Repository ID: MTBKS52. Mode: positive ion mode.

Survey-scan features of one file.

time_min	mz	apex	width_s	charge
17.17	385.291	3.6e1	2	-
17.17	688.671	3.1e1	5	-
17.17	662.654	4.3e1	6	-
17.17	663.652	4.2e1	5	-
17.17	560.506	3.5e1	11	-
17.17	512.512	3.4e1	4	-
17.17	406.329	3.3e1	29	-
17.17	496.479	2.8e1	5	-
17.18	576.547	4.9e1	5	-
17.18	676.665	4.7e1	8	-
17.18	588.542	4.6e1	9	-
17.18	598.597	4.1e1	5	-
17.18	686.655	3.7e1	5	-
17.18	620.436	1.4e1	6	-
17.19	624.638	4.9e1	3	-
17.19	563.531	3.6e1	8	-
17.19	565.549	3.5e1	10	-
17.19	584.601	2.5e1	4	-
17.19	675.662	2.4e1	6	-
17.19	629.579	2.1e1	5	-
17.19	112.086	2.0e1	11	-
17.19	544.472	1.9e1	9	-
17.19	703.540	1.9e1	5	-
17.20	581.578	3.4e1	15	-
17.20	703.554	2.3e1	5	-
17.20	708.505	2.2e1	3	-
17.20	103.954	1.9e1	2	-
17.21	658.609	3.7e1	5	-
17.21	509.485	2.1e1	4	-
17.21	527.528	1.9e1	4	-
17.21	505.420	1.5e1	3	-
17.21	456.449	9.1e0	5	-
17.22	548.510	4.6e1	4	-
17.22	603.555	3.6e1	4	-
17.22	419.313	3.5e1	8	-
17.22	642.595	3.3e1	4	-
17.22	510.488	2.9e1	6	-
17.22	675.503	2.1e1	5	-
17.22	407.330	1.5e1	6	-
17.22	715.191	1.2e1	7	-
17.22	653.563	1.1e1	3	-
17.22	690.527	1.1e1	6	-
17.23	678.677	3.8e1	4	-
17.23	522.495	3.5e1	11	-
17.23	577.538	3.2e1	2	-
17.23	619.438	2.6e1	8	-
17.23	625.647	2.4e1	5	-
17.23	599.515	2.2e1	8	-
17.23	410.335	1.5e1	4	-
17.23	111.018	1.3e1	17	-
17.23	756.700	1.1e1	4	-
17.23	630.583	4.5e1	6	-
17.23	487.359	3.9e1	7	-
17.23	368.395	3.7e1	6	-
17.23	537.515	3.2e1	7	-
17.23	740.726	1.2e1	4	-
17.24	401.290	4.8e1	9	-
17.24	677.487	3.0e1	10	-
17.24	452.394	2.6e1	9	-
17.24	615.558	1.9e1	5	-
17.24	710.672	1.2e1	3	-
17.25	562.529	4.4e1	3	-
17.25	146.981	3.5e1	6	-
17.25	355.280	2.9e1	6	-
17.25	511.491	2.1e1	9	-
17.25	577.403	2.0e1	5	-
17.25	527.423	1.6e1	5	-
17.26	103.956	2.5e1	6	-
17.26	675.644	2.4e1	5	-
17.26	535.493	2.2e1	8	-
17.26	102.092	2.1e1	8	-
17.26	514.529	1.9e1	5	-
17.26	327.252	1.8e1	6	-
17.26	954.614	1.6e1	6	-
17.26	492.449	1.5e1	10	-
17.26	760.577	1.3e1	5	-
17.27	576.552	4.7e1	4	-
17.27	595.596	4.5e1	4	-
17.27	706.712	2.5e1	7	-
17.27	556.576	2.4e1	7	-
17.27	617.587	2.3e1	7	-
17.27	438.396	2.2e1	6	-
17.27	716.700	1.4e1	5	-
17.28	644.607	4.8e1	11	-
17.28	959.578	3.9e1	4	-
17.28	652.659	3.5e1	4	-
17.28	429.315	3.1e1	8	-
17.28	579.562	3.1e1	3	-
17.28	649.649	2.8e1	4	-
17.28	533.353	2.5e1	6	-
17.28	691.702	1.9e1	5	-
17.28	718.719	1.6e1	6	-
17.28	541.543	1.6e1	4	-
17.28	790.577	1.3e1	5	-
17.29	959.562	3.4e1	7	-
17.29	508.486	3.3e1	7	-
17.29	385.289	3.0e1	3	-
17.29	656.599	2.8e1	4	-
17.29	686.646	2.5e1	4	-
17.30	743.496	3.1e1	7	-
17.30	767.519	2.3e1	6	-
17.30	670.631	2.2e1	4	-
17.30	444.339	1.7e1	3	-
17.30	685.651	1.6e1	9	-
17.30	442.317	1.5e1	6	-
17.31	844.634	4.1e1	4	1
17.31	586.503	2.9e1	6	-
17.31	722.501	2.7e1	6	-
17.31	619.453	2.4e1	3	-
17.31	454.389	2.3e1	2	-
17.31	706.500	2.1e1	5	-
17.31	527.523	1.6e1	5	-
17.31	671.622	1.5e1	4	-
17.31	410.359	1.3e1	4	-
17.31	805.555	1.2e1	5	-
17.32	443.326	4.6e1	6	-
17.32	736.537	4.5e1	10	-
17.32	536.511	4.5e1	11	-
17.32	554.556	4.2e1	4	-
17.32	742.487	4.0e1	8	-
17.32	637.635	3.4e1	8	-
17.32	684.612	2.9e1	6	-
17.32	651.659	2.8e1	5	-
17.32	587.513	2.8e1	7	-
17.32	617.569	2.2e1	5	-
17.32	484.375	2.1e1	6	-
17.33	1347.865	4.6e1	3	-
17.33	628.584	3.6e1	7	-
17.33	702.677	2.8e1	5	-
17.33	575.397	2.7e1	7	-
17.33	158.965	1.8e1	8	-
17.33	226.953	1.7e1	4	-
17.34	674.654	3.4e1	3	-
17.34	273.173	2.2e1	4	-
17.34	380.334	1.6e1	7	-
17.34	1349.901	1.5e1	4	-
17.34	513.527	1.3e1	5	-
17.34	548.506	4.2e1	8	-
17.34	487.356	3.2e1	4	-
17.34	358.259	1.4e1	3	-
17.34	170.095	1.1e1	4	-
17.35	553.544	3.6e1	7	-
17.35	716.686	2.2e1	5	-
17.35	754.716	1.7e1	6	-
17.36	676.667	4.2e1	7	1
17.36	146.981	3.9e1	5	-
17.36	534.486	3.3e1	8	-
17.36	658.629	2.8e1	6	-
17.36	737.558	2.6e1	5	-
17.36	675.670	2.4e1	4	-
17.36	506.453	2.4e1	4	-
17.36	611.520	1.6e1	4	-
17.37	688.658	4.0e1	7	-
17.37	633.608	3.0e1	13	-
17.37	523.501	2.7e1	4	-
17.37	661.483	2.4e1	5	-
17.37	494.471	1.8e1	5	-
17.37	507.462	1.7e1	11	-
17.37	744.720	1.3e1	7	-
17.38	621.612	3.9e1	12	-
17.38	609.607	3.6e1	11	-
17.38	510.495	3.4e1	9	-
17.38	614.552	3.4e1	6	-
17.38	593.568	3.0e1	6	-
17.38	579.560	2.9e1	5	-
17.38	572.503	2.7e1	6	-
17.38	663.649	2.0e1	5	-
17.39	631.576	2.5e1	4	-
17.39	419.308	2.1e1	6	-
17.39	584.609	2.0e1	5	-
17.39	658.611	3.9e1	7	-
17.39	401.279	3.8e1	4	-
17.39	217.106	3.5e1	11	-
17.39	605.570	3.3e1	7	-
17.39	371.272	2.5e1	5	-
17.39	273.164	2.4e1	5	-
17.39	707.473	2.3e1	4	-
17.39	530.455	1.8e1	5	-
17.39	547.370	1.2e1	5	-
17.40	574.528	4.2e1	12	-
17.40	690.669	3.6e1	3	-
17.40	563.524	3.4e1	13	-
17.40	413.265	3.3e1	3	-
17.40	637.653	2.8e1	7	-
17.40	523.497	2.5e1	6	-
17.40	533.473	2.4e1	4	-
17.40	665.669	2.4e1	3	-
17.40	556.457	2.0e1	3	-
17.40	544.474	1.9e1	12	-
17.40	554.442	1.2e1	4	-
17.40	933.487	9.1e0	5	-
17.41	560.505	3.6e1	6	-
17.41	621.430	2.7e1	7	-
17.41	532.487	2.0e1	3	-
17.42	660.630	4.8e1	4	-
17.42	588.536	4.3e1	6	1
17.42	706.710	2.6e1	7	-
17.42	429.318	2.5e1	4	-
17.42	520.471	2.2e1	5	-
17.42	557.465	2.2e1	7	-
